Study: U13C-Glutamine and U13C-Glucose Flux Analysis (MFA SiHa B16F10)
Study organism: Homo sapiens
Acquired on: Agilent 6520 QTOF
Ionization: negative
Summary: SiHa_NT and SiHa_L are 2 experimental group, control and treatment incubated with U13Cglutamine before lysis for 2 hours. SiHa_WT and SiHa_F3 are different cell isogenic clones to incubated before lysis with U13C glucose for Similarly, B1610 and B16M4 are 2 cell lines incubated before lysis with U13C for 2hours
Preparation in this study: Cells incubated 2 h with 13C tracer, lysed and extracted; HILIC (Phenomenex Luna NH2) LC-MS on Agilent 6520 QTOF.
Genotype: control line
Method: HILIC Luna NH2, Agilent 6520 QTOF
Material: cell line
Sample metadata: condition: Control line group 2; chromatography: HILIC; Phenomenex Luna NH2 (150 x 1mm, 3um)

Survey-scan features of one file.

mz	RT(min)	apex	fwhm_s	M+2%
274.055	14.11	1.0e3	16	-
662.102	14.11	1.0e3	21	-
221.058	14.13	1.9e3	24	-
202.054	14.13	1.3e3	26	-
572.070	14.15	1.0e3	17	-
124.964	14.16	2.0e3	85	-
243.042	14.16	9.9e2	19	-
406.159	14.18	1.1e3	13	-
334.898	14.20	1.3e3	16	-
193.055	14.20	1.0e3	34	-
258.923	14.21	9.4e2	9	-
473.287	14.23	1.4e3	64	-
318.145	14.23	9.7e2	8	-
277.120	14.25	8.8e2	39	-
208.071	14.26	1.3e3	87	-
461.291	14.28	1.1e3	41	-
167.080	14.30	1.3e3	30	-
216.920	14.30	1.0e3	10	-
275.105	14.31	1.6e3	65	-
233.047	14.33	2.3e3	96	-
253.021	14.33	2.0e3	106	-
459.305	14.33	9.6e2	34	-
489.289	14.33	9.0e2	41	-
286.910	14.35	8.8e2	8	-
390.247	14.35	8.8e2	38	-
291.102	14.36	1.0e3	9	-
255.026	14.38	9.2e2	21	-
261.128	14.38	8.4e2	6	-
211.079	14.40	8.9e2	9	-
164.967	14.43	1.2e3	6	-
414.253	14.43	9.8e2	16	-
232.063	14.43	9.8e2	66	-
289.062	14.45	1.5e3	42	-
285.096	14.45	1.3e3	26	-
233.925	14.45	1.2e3	33	-
193.059	14.45	1.1e3	11	-
310.897	14.48	1.1e3	21	-
154.063	14.48	9.1e2	19	-
261.125	14.48	9.0e2	7	-
120.037	14.48	8.6e2	27	-
361.188	14.50	9.8e2	69	-
177.039	14.55	1.6e3	27	-
176.930	14.55	1.4e3	17	-
274.055	14.55	9.4e2	7	-
216.920	14.56	8.6e2	25	-
416.269	14.58	1.7e3	176	-
192.069	14.60	1.3e3	118	-
196.993	14.60	1.1e3	29	-
173.105	14.60	9.3e2	9	-
174.059	14.63	1.9e3	131	-
983.001	14.63	1.3e3	85	-
235.181	14.65	1.3e3	72	-
234.924	14.66	1.3e3	32	-
211.078	14.66	8.7e2	18	-
217.101	14.66	8.4e2	66	-
258.917	14.68	1.1e3	8	-
288.917	14.70	9.4e2	18	-
291.103	14.71	1.2e3	23	-
325.024	14.71	1.1e3	37	-
146.041	14.73	1.0e3	9	-
169.045	14.73	9.5e2	19	-
297.106	14.73	9.3e2	15	-
277.127	14.75	1.4e3	7	-
154.063	14.75	1.1e3	17	-
261.129	14.75	8.8e2	25	-
356.027	14.76	9.6e2	7	-
390.249	14.76	8.6e2	10	-
95.963	14.80	2.2e3	25	-
123.994	14.80	1.7e3	23	-
285.100	14.80	1.5e3	13	-
152.013	14.80	1.5e3	22	-
243.085	14.80	1.3e3	19	-
581.365	14.80	9.4e2	47	-
470.256	14.80	9.3e2	22	-
178.974	14.80	9.1e2	11	-
459.302	14.80	9.0e2	18	-
148.053	14.80	8.6e2	9	-
146.037	14.81	1.0e3	5	-
358.118	14.81	9.2e2	6	-
280.037	14.81	8.8e2	16	-
171.136	14.81	8.7e2	9	-
214.933	14.83	1.1e3	11	-
483.095	14.83	1.0e3	19	-
448.266	14.83	9.7e2	70	-
461.114	14.83	8.9e2	18	-
173.108	14.83	8.9e2	24	-
449.109	14.83	8.4e2	13	-
167.035	14.85	2.3e3	24	-
607.379	14.85	9.0e2	31	-
118.954	14.86	1.3e3	29	-
304.169	14.86	9.3e2	78	-
705.990	14.88	1.2e3	37	-
345.088	14.90	1.1e3	11	-
291.113	14.90	1.0e3	10	-
318.148	14.91	1.1e3	68	-
404.232	14.93	1.1e3	15	-
195.038	14.95	8.8e2	10	-
233.050	14.96	1.5e3	13	-
489.283	14.96	1.1e3	26	-
449.288	15.00	1.5e3	62	-
